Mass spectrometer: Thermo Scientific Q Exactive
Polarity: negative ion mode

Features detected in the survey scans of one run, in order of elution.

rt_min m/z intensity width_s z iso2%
15.07 792.984 1.3e5 9 - -
15.07 374.013 1.1e5 9 - -
15.08 669.478 3.7e5 9 2 -
15.08 347.019 3.7e5 20 - -
15.08 592.028 3.6e5 25 - -
15.08 803.961 2.2e5 13 - -
15.08 967.966 2.1e5 2 - -
15.08 845.966 1.3e5 3 - -
15.08 554.990 6.1e4 13 - -
15.08 563.514 5.7e4 6 - -
15.09 141.235 2.0e5 4 - -
15.09 546.473 1.6e5 6 - -
15.09 203.032 1.5e5 5 - -
15.09 223.058 1.3e5 6 - -
15.09 587.975 1.2e5 11 - -
15.09 113.993 1.1e5 4 - -
15.09 769.523 6.3e4 2 - -
15.10 444.984 1.9e5 13 - -
15.10 676.992 1.6e5 7 - -
15.11 554.015 2.4e5 13 - -
15.11 863.507 5.3e4 3 - -
15.12 710.480 2.7e5 16 - -
15.12 942.996 1.4e5 10 - -
15.13 553.988 4.0e5 25 2 -
15.13 82.003 2.1e5 5 - -
15.13 636.492 1.6e5 13 - -
15.13 494.995 2.3e5 2 - -
15.13 587.475 1.8e5 14 - -
15.13 129.055 1.7e5 6 - -
15.13 140.910 1.3e5 6 - -
15.13 605.016 7.2e4 10 - -
15.13 125.993 5.5e4 3 - -
15.14 619.019 2.9e5 3 - -
15.14 728.523 7.1e4 4 - -
15.15 635.991 3.8e5 13 - -
15.15 140.992 3.4e5 7 - -
15.15 659.001 3.3e5 22 - -
15.15 833.483 2.9e5 13 - -
15.15 141.048 2.7e5 18 - -
15.15 729.974 1.5e5 3 - -
15.16 860.994 3.8e5 24 - -
15.16 157.011 2.2e5 12 - -
15.16 813.014 1.9e5 3 - -
15.16 140.009 1.8e5 7 - -
15.16 996.987 1.5e5 15 - -
15.16 135.045 5.7e4 3 - -
15.17 892.026 3.5e5 17 - -
15.17 225.026 3.2e5 17 - -
15.17 616.997 3.2e5 3 - -
15.17 225.994 2.3e5 6 - -
15.17 456.017 1.4e5 5 - -
15.17 223.916 7.3e4 18 - -
15.17 763.964 7.1e4 11 - -
15.17 751.005 4.8e4 6 - -
15.18 703.512 1.7e5 7 - -
15.18 344.812 1.4e5 20 - -
15.18 389.005 6.1e4 3 - -
15.18 621.008 5.9e4 6 - -
15.19 804.465 1.5e5 3 - -
15.19 874.986 1.4e5 10 - -
15.19 633.978 8.9e4 4 - -
15.20 792.483 3.2e5 17 - -
15.20 576.998 3.0e5 5 - -
15.20 646.018 2.7e5 8 - -
15.20 826.516 1.7e5 3 - -
15.20 305.857 1.7e5 7 - -
15.20 101.024 7.0e4 11 - -
15.20 98.975 6.1e4 6 - -
15.21 140.992 4.2e5 7 - -
15.21 874.485 3.0e5 8 - -
15.21 140.985 2.6e5 8 - -
15.21 669.478 2.5e5 10 - -
15.21 511.025 1.9e5 6 - -
15.21 956.488 1.7e5 5 - -
15.21 933.529 8.1e4 4 - -
15.22 945.007 2.3e5 4 - -
15.22 504.995 1.6e5 6 - -
15.23 141.048 3.0e5 5 - -
15.24 563.012 3.0e5 6 - -
15.24 867.016 2.9e5 6 - -
15.24 140.798 2.4e5 5 - -
15.24 471.008 2.0e5 18 - -
15.24 140.838 1.3e5 4 - -
15.24 822.506 6.5e4 6 - -
15.24 129.092 5.8e4 8 - -
15.25 955.986 3.9e5 3 - -
15.25 731.011 2.2e5 4 - -
15.25 82.003 2.2e5 2 - -
15.25 444.985 1.8e5 4 - -
15.25 456.009 1.8e5 3 - -
15.25 949.019 1.7e5 4 - -
15.25 375.178 7.5e4 7 - -
15.25 690.993 7.0e4 4 - -
15.26 632.531 2.7e5 15 - -
15.26 703.011 2.5e5 4 - -
15.26 769.525 2.1e5 6 - -
15.26 744.514 2.0e5 6 - -
15.26 608.988 7.9e4 4 - -
15.26 674.979 7.1e4 4 - -
15.26 80.925 5.2e4 6 - -
15.27 128.004 3.1e5 25 - -
15.27 688.973 8.8e4 3 - -
15.27 238.994 8.1e4 4 - -
15.28 974.028 3.7e5 3 - -
15.28 810.525 2.6e5 3 - -
15.28 280.978 2.2e5 7 - -
15.28 837.996 2.0e5 8 - -
15.28 728.522 1.9e5 4 - -
15.28 721.959 1.8e5 5 - -
15.28 715.649 1.8e5 11 - -
15.28 851.527 1.8e5 8 - -
15.28 920.498 1.6e5 5 - -
15.29 963.051 3.0e5 9 - -
15.29 785.014 2.6e5 11 - -
15.29 915.486 2.5e5 6 - -
15.29 140.008 2.0e5 6 - -
15.29 306.196 1.9e5 33 - -
15.29 186.038 1.7e5 10 - -
15.29 792.983 1.6e5 2 - -
15.29 942.997 7.1e4 4 - -
15.29 92.034 4.9e4 3 - -
15.30 472.036 4.0e5 18 - -
15.30 905.009 3.5e5 11 - -
15.30 839.045 3.3e5 8 - -
15.30 757.042 3.3e5 4 - -
15.30 632.524 2.5e5 19 - -
15.30 987.012 2.2e5 15 - -
15.30 621.008 2.1e5 6 - -
15.30 198.975 1.8e5 2 - -
15.30 304.962 1.7e5 6 - -
15.30 255.233 1.7e5 3 - -
15.30 203.032 1.4e5 3 - -
15.30 142.966 1.4e5 4 - -
15.30 386.939 7.7e4 12 - -
15.31 863.005 3.4e5 3 - -
15.31 429.023 2.3e5 13 - -
15.31 209.999 2.3e5 7 - -
15.31 180.037 2.0e5 2 - -
15.31 701.022 2.0e5 10 - -
15.31 305.857 1.7e5 7 - -
15.31 826.515 1.5e5 7 - -
15.31 669.002 7.5e4 3 - -
15.31 265.074 6.2e4 5 - -
15.32 472.003 3.6e5 3 - -
15.32 124.001 3.4e5 30 - -
15.32 955.986 3.1e5 5 - -
15.32 662.010 3.1e5 10 2 -
15.32 636.043 2.8e5 10 - -
15.32 633.537 2.5e5 10 - -
15.32 674.538 2.1e5 4 - -
15.32 158.939 2.1e5 4 - -
15.32 714.428 1.8e5 15 - -
15.32 879.498 1.8e5 7 - -
15.32 456.009 1.4e5 10 - -
15.33 563.012 3.0e5 9 - -
15.33 171.139 1.6e5 5 - -
15.33 118.041 1.5e5 7 - -
15.33 85.595 6.9e4 16 - -
15.33 505.767 6.9e4 5 - -
15.34 897.496 3.3e5 31 - -
15.34 673.027 3.1e5 10 - -
15.34 703.011 2.6e5 4 - -
15.34 292.003 2.1e5 6 - -
15.34 945.008 2.1e5 4 - -
15.34 691.186 1.9e5 6 - -
15.34 388.275 1.5e5 17 - -
15.34 140.910 1.5e5 7 - -
15.34 838.498 9.2e4 8 - -
15.34 526.987 8.3e4 7 - -
15.34 798.545 7.7e4 12 - -
15.34 608.989 6.6e4 4 - -
15.34 72.072 6.4e4 5 - -
15.35 741.004 4.2e5 16 - -
15.35 823.006 3.6e5 8 - -
15.35 633.545 3.2e5 16 - -
15.35 785.515 2.2e5 3 - -
15.35 141.052 2.1e5 7 - -
15.35 305.855 2.0e5 22 - -
15.35 388.272 1.7e5 19 - -
15.35 470.357 1.3e5 8 - -
15.35 319.038 9.3e4 4 - -
15.35 933.528 9.1e4 3 - -
15.35 224.999 7.4e4 5 - -
15.35 97.026 7.1e4 19 - -
15.36 550.616 4.4e5 17 - -
15.36 140.993 4.4e5 9 - -
15.36 933.027 4.1e5 11 - -
15.36 744.012 4.0e5 3 - -
15.36 167.065 2.8e5 90 - -
15.36 141.042 2.2e5 16 - -
15.36 822.505 1.2e5 6 - -
15.36 586.999 7.3e4 3 - -
15.37 155.032 2.3e5 11 - -
15.37 140.798 2.0e5 7 - -
15.38 985.508 3.8e5 7 - -
15.38 740.502 9.3e4 5 - -
15.39 82.003 2.5e5 4 - -
15.39 919.998 2.3e5 6 - -
15.39 826.015 1.9e5 4 - -
15.39 744.513 1.5e5 5 - -
